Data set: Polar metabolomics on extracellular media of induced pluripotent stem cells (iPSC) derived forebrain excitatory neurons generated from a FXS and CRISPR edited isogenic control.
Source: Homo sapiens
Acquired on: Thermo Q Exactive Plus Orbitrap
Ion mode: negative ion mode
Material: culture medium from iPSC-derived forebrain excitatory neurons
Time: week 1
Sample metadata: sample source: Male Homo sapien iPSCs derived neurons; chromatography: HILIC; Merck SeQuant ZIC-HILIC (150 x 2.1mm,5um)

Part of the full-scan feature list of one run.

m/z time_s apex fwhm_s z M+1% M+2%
136.051 875 5.4e5 19 1 5 -
166.053 875 4.5e5 16 - - -
120.056 875 4.5e5 16 - - -
130.040 875 4.3e5 16 - - -
76.969 875 3.6e5 7 - - -
126.935 881 3.0e5 6 - - -
109.040 885 7.6e5 7 - - -
76.969 885 3.3e5 15 - - -
166.053 888 4.3e5 45 - - -
109.039 897 1.4e6 20 - - -
148.051 897 7.2e5 16 - - -
136.051 897 6.5e5 19 1 8 -
134.046 897 3.6e5 78 - - -
126.935 898 3.0e5 20 - - -
76.969 899 3.5e5 49 - - -
89.023 911 6.3e5 30 - - -
106.040 914 4.5e6 25 - - -
109.039 914 1.3e6 9 - - -
132.056 914 1.2e6 36 - - -
122.035 914 7.3e5 19 1 5 -
148.051 914 7.2e5 25 1 7 -
136.051 914 5.7e5 10 1 7 -
92.024 914 5.2e5 25 - - -
120.056 914 4.5e5 39 - - -
130.040 914 4.4e5 46 - - -
90.008 914 3.7e5 10 - - -
87.044 914 2.9e5 33 - - -
134.046 915 3.7e5 10 - - -
126.935 918 3.4e5 44 - - -
109.039 923 1.1e6 19 - - -
132.056 923 1.0e6 13 - - -
136.051 923 4.6e5 13 - - -
89.023 929 5.8e5 6 1 3 24
134.046 933 3.6e5 16 - - -
130.040 937 3.2e5 7 - - -
109.040 943 1.2e6 16 - - -
130.086 946 2.1e6 41 - - -
89.023 946 5.9e5 19 - - -
87.044 949 2.9e5 12 - - -
89.023 952 6.2e5 17 - - -
126.935 953 3.3e5 12 - - -
132.056 956 1.2e6 36 - - -
122.035 956 7.0e5 22 - - -
136.051 956 5.3e5 45 - - -
92.024 956 4.4e5 32 - - -
76.969 960 3.3e5 15 - - -
166.053 966 4.2e5 28 - - -
126.935 966 3.3e5 23 - - -
76.969 972 3.0e5 10 - - -
109.040 987 1.1e6 6 - - -
136.051 987 4.8e5 10 - - -
